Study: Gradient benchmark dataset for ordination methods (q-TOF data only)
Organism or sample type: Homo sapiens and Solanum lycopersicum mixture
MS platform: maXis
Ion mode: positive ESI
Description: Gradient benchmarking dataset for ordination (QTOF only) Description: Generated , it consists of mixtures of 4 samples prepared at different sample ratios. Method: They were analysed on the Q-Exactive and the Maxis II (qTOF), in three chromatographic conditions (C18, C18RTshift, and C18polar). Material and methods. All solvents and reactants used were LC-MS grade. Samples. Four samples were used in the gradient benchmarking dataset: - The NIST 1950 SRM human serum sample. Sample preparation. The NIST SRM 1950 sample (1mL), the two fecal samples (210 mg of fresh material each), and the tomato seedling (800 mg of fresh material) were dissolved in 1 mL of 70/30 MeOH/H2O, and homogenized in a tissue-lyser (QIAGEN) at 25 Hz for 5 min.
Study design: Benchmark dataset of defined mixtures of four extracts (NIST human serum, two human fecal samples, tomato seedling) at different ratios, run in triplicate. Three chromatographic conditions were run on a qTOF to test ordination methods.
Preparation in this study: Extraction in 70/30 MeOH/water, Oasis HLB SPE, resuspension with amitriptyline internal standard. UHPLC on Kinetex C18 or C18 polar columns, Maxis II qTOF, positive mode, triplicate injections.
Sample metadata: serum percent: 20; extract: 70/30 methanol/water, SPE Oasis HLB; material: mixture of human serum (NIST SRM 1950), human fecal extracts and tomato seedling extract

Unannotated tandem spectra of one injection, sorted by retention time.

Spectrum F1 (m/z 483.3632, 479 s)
135.1165	56
165.0936	62
187.1282	68
205.1219	63
282.1132	55
317.2408	65
319.2620	999
320.2639	130
321.2825	82
473.2347	58
481.3350	88
481.3751	175

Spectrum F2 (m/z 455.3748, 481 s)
119.0856	208
147.1130	134
161.1351	199
163.1457	162
173.1085	417
173.1336	196
175.1464	201
187.1483	642
189.1678	183
191.1805	456
201.1638	999
203.1786	203
215.1759	242
247.1693	194

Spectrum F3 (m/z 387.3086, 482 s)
107.0839	81
111.0785	71
135.0796	73
151.0754	435
152.0753	73
173.0959	64
175.1142	195
176.0799	60
177.0912	137
190.1337	75
191.1050	999
192.1110	140
204.1151	61
205.1264	280

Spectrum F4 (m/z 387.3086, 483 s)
135.0795	111
151.0749	388
152.0825	66
161.0984	54
163.1118	68
173.0955	90
175.1098	127
176.0837	64
177.0920	250
189.1320	82
191.1070	999
192.1113	152
205.1154	85
206.1223	61

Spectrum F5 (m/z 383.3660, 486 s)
95.0868	402
108.0843	302
109.1025	442
112.0266	280
119.0878	295
155.0055	277
156.9807	310
161.0975	295
173.1106	999
174.1127	424
218.0099	285
324.3319	275
335.1635	504
365.3325	307

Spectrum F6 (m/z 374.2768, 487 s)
95.0841	82
96.0910	52
109.1024	70
119.0861	73
131.0029	114
149.0130	164
167.0223	182
189.1660	85
319.1953	317
320.1918	52
337.2044	999
338.2094	227
355.2102	95
356.2284	74

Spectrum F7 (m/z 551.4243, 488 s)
131.0009	166
149.0117	245
167.0210	191
197.1186	141
223.0507	58
263.2385	79
319.1936	195
337.2052	999
337.2748	128
338.2091	235
355.2139	91
374.2623	127
374.7612	76
393.2349	96

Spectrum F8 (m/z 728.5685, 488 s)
149.0113	27
167.0215	35
197.1187	77
206.1255	26
263.2358	42
337.2052	152
337.2749	49
338.2076	40
374.2586	244
374.7591	97
375.2534	82
377.2660	999
378.2682	99
393.2366	35

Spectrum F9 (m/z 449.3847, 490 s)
123.0806	67
135.0809	74
151.0753	999
152.0796	118
165.0915	292
166.0954	47
177.0906	438
178.0979	74
189.0922	93
191.1063	734
192.1124	87
205.1217	308
217.1231	58
231.1407	46

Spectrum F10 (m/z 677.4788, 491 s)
111.0770	163
169.0711	163
184.0715	999
264.2708	181
297.1222	181
323.1529	190
325.1699	174
337.1958	169
375.2572	205
508.5138	461
509.5123	237
619.4436	265
622.0362	199
675.4758	174

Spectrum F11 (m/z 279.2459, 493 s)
79.0529	174
81.0692	333
91.0537	170
93.0706	262
95.0857	999
96.0882	122
105.0708	174
107.0826	172
109.1008	900
119.0892	125
123.1144	225
133.0997	200
135.1140	109
161.1344	149

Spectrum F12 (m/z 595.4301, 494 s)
317.1273	36
317.1789	978
318.1824	191
335.1898	999
336.1955	130
337.1942	21
358.2046	44
593.3743	21
